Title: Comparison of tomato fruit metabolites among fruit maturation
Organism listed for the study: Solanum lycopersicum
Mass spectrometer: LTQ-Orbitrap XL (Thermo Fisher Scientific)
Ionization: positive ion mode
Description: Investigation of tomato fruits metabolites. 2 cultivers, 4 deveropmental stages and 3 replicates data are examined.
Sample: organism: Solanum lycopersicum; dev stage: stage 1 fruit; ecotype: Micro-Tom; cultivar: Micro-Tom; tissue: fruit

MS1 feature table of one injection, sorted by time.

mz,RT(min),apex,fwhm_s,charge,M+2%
390.709,21.63,3.5e4,12,2,-
918.165,21.63,3.4e4,10,1,-
577.658,21.63,3.0e4,10,-,-
189.766,21.63,2.9e4,19,-,-
307.990,21.63,2.7e4,11,-,-
470.747,21.65,2.4e5,19,2,-
919.348,21.65,7.1e4,9,-,-
198.991,21.65,6.4e4,11,-,-
918.825,21.65,5.4e4,5,2,-
577.639,21.65,5.2e4,5,-,-
919.681,21.65,5.1e4,12,3,-
918.195,21.65,5.0e4,11,2,-
919.666,21.65,4.7e4,7,-,-
918.269,21.65,4.1e4,15,2,-
1152.680,21.65,3.8e4,16,1,-
919.359,21.65,3.6e4,7,-,-
472.243,21.65,3.4e4,17,-,-
189.755,21.65,3.3e4,17,-,-
189.730,21.65,3.0e4,21,-,-
189.719,21.65,2.9e4,19,-,-
189.716,21.65,2.9e4,16,-,-
577.709,21.65,2.8e4,18,-,-
464.213,21.65,2.8e4,15,-,-
594.415,21.67,1.5e5,11,1,-
919.251,21.67,1.3e5,10,1,16
594.382,21.67,1.2e5,7,-,-
468.280,21.67,4.8e4,12,-,-
191.143,21.67,4.0e4,10,-,-
432.334,21.67,3.8e4,10,-,-
325.120,21.67,3.7e4,10,-,-
189.745,21.67,3.1e4,20,-,-
919.730,21.67,2.9e4,14,-,-
474.233,21.69,1.5e5,11,1,-
1012.511,21.69,4.1e4,11,1,-
896.464,21.71,1.1e5,11,1,-
439.196,21.71,8.3e4,12,1,-
691.352,21.71,3.5e4,9,2,-
577.368,21.71,3.0e4,9,-,-
212.092,21.73,1.1e5,51,-,-
682.838,21.73,8.1e4,11,2,-
918.633,21.73,6.7e4,16,-,-
1364.671,21.73,3.5e4,9,-,-
729.442,21.75,3.1e4,9,-,-
577.516,21.75,3.1e4,15,-,-
478.734,21.77,1.7e5,13,-,-
1066.543,21.77,6.0e4,9,1,-
452.749,21.77,3.5e4,6,2,-
677.282,21.77,3.1e4,10,-,-
533.775,21.77,2.8e4,8,-,-
448.342,21.80,1.0e5,10,1,-
130.050,21.80,4.8e4,51,-,-
424.196,21.80,2.8e4,12,-,-
889.240,21.82,6.0e4,9,1,-
918.474,21.84,7.3e4,5,-,-
951.480,21.84,5.7e4,9,1,-
273.076,21.84,3.4e4,14,-,-
295.102,21.86,2.3e5,18,1,-
457.155,21.86,2.3e5,15,1,-
811.919,21.86,8.4e4,448,-,-
750.318,21.88,5.4e4,11,1,-
498.254,21.88,4.7e4,10,-,-
670.416,21.91,2.0e5,10,1,9
548.307,21.91,5.5e4,14,2,-
508.363,21.91,3.8e4,10,-,-
490.353,21.91,3.5e4,26,-,-
1126.564,21.93,3.2e4,10,1,-
550.228,21.96,7.7e4,11,1,-
388.175,21.96,3.2e4,11,-,-
235.186,21.99,3.7e4,16,-,-
562.286,22.01,9.8e4,9,2,-
650.390,22.01,8.6e4,9,1,-
1106.538,22.01,4.6e4,9,1,-
464.249,22.01,4.3e4,14,-,-
902.511,22.01,3.8e4,10,1,-
652.405,22.05,1.2e5,31,1,-
563.294,22.05,1.1e5,11,2,-
898.480,22.05,4.8e4,11,1,-
1108.555,22.05,2.8e4,11,1,-
607.320,22.08,1.0e5,13,2,-
714.276,22.14,3.0e4,11,1,-
967.308,22.17,1.9e5,9,1,15
578.299,22.17,8.7e4,11,2,-
526.293,22.17,7.0e4,11,2,-
453.264,22.17,4.3e4,13,2,-
618.305,22.17,3.6e4,9,-,-
1138.564,22.17,3.6e4,11,1,-
459.222,22.17,3.4e4,13,-,-
332.279,22.17,3.3e4,11,-,-
1100.585,22.20,8.1e4,11,1,-
1083.559,22.20,2.9e4,7,-,-
933.266,22.23,9.4e4,9,1,12
374.160,22.23,5.2e4,11,-,-
195.088,22.29,2.6e5,36,-,-
951.480,22.29,1.8e5,12,1,15
756.453,22.29,1.7e5,13,1,9
158.003,22.29,1.5e5,870,-,-
476.737,22.29,6.3e4,10,2,-
968.507,22.29,4.5e4,8,-,-
1103.703,22.29,4.2e4,44,-,-
364.233,22.29,3.3e4,181,-,-
